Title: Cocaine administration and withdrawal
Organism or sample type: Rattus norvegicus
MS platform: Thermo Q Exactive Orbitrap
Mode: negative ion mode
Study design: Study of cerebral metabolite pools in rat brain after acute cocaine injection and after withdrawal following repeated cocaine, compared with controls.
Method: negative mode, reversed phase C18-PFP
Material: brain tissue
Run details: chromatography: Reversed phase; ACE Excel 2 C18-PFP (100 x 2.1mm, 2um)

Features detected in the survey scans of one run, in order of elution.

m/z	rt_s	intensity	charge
461.4	339	2.5e4	-
391.3	339	2.5e4	-
993.7	339	1.8e4	-
500.3	339	1.8e4	-
821.1	339	1.4e4	-
856.4	339	1.3e4	-
692.4	339	1.2e4	-
669.5	339	1.0e4	-
455.4	339	9.8e3	-
410.4	339	9.5e3	-
264.2	339	8.8e3	-
982.6	339	7.8e3	1
341.6	339	7.0e3	-
788.3	339	6.8e3	-
388.3	339	6.0e3	-
546.0	339	5.7e3	-
993.1	339	3.6e4	1
979.4	339	3.5e4	-
307.3	339	1.3e4	-
380.3	339	1.3e4	-
589.3	339	1.2e4	-
856.8	339	1.1e4	-
215.0	339	8.6e3	-
812.6	339	8.1e3	-
493.4	339	6.5e3	-
740.8	339	5.6e3	-
544.0	340	2.5e4	-
986.1	340	1.7e4	-
631.5	340	1.3e4	-
681.9	340	1.2e4	-
839.8	340	1.1e4	-
937.2	340	8.5e3	-
625.4	340	8.5e3	-
534.4	340	7.7e3	-
935.7	340	6.2e3	-
954.5	340	5.7e3	-
637.5	340	4.6e4	-
536.1	340	2.6e4	1
528.2	340	2.2e4	-
930.4	340	1.5e4	-
484.4	340	1.2e4	-
975.4	340	1.1e4	-
652.0	340	9.9e3	-
531.3	340	7.8e3	-
784.2	340	7.8e3	-
734.5	340	7.7e3	-
512.7	340	7.6e3	-
510.5	340	6.5e3	-
892.2	340	6.5e3	-
527.5	340	6.3e3	-
894.1	340	6.0e3	-
575.8	340	4.2e4	1
796.1	340	3.3e4	-
637.8	340	3.0e4	-
967.1	340	2.1e4	-
926.3	340	1.1e4	-
530.3	340	9.6e3	-
965.7	340	8.6e3	-
642.2	340	8.5e3	-
558.3	340	7.6e3	-
908.3	340	7.5e3	-
383.1	340	7.1e3	-
703.9	340	6.8e3	-
532.5	340	5.8e3	-
223.2	340	5.6e3	-
826.2	341	1.9e4	-
928.2	341	1.7e4	-
578.3	341	1.6e4	-
550.1	341	1.4e4	-
85.0	341	1.2e4	-
820.5	341	1.1e4	-
987.1	341	1.1e4	-
882.5	341	1.0e4	-
853.6	341	8.5e3	-
411.4	341	6.3e3	-
663.7	341	2.6e4	1
862.5	341	2.2e4	-
851.4	341	1.9e4	-
903.0	341	1.8e4	-
601.6	341	1.6e4	-
864.4	341	1.3e4	1
324.5	341	1.1e4	-
827.7	341	1.1e4	-
798.4	341	1.0e4	-
725.3	341	9.7e3	-
492.5	341	9.6e3	-
785.5	341	8.9e3	-
949.6	341	7.3e3	1
743.3	341	6.1e3	-
858.4	341	5.6e3	-
904.3	342	2.7e4	-
415.1	342	2.0e4	-
564.3	342	1.6e4	-
914.3	342	1.6e4	-
997.4	342	1.5e4	1
498.6	342	1.1e4	-
677.9	342	1.0e4	-
701.8	342	6.6e3	-
764.8	342	5.8e3	-
628.5	342	5.8e3	-
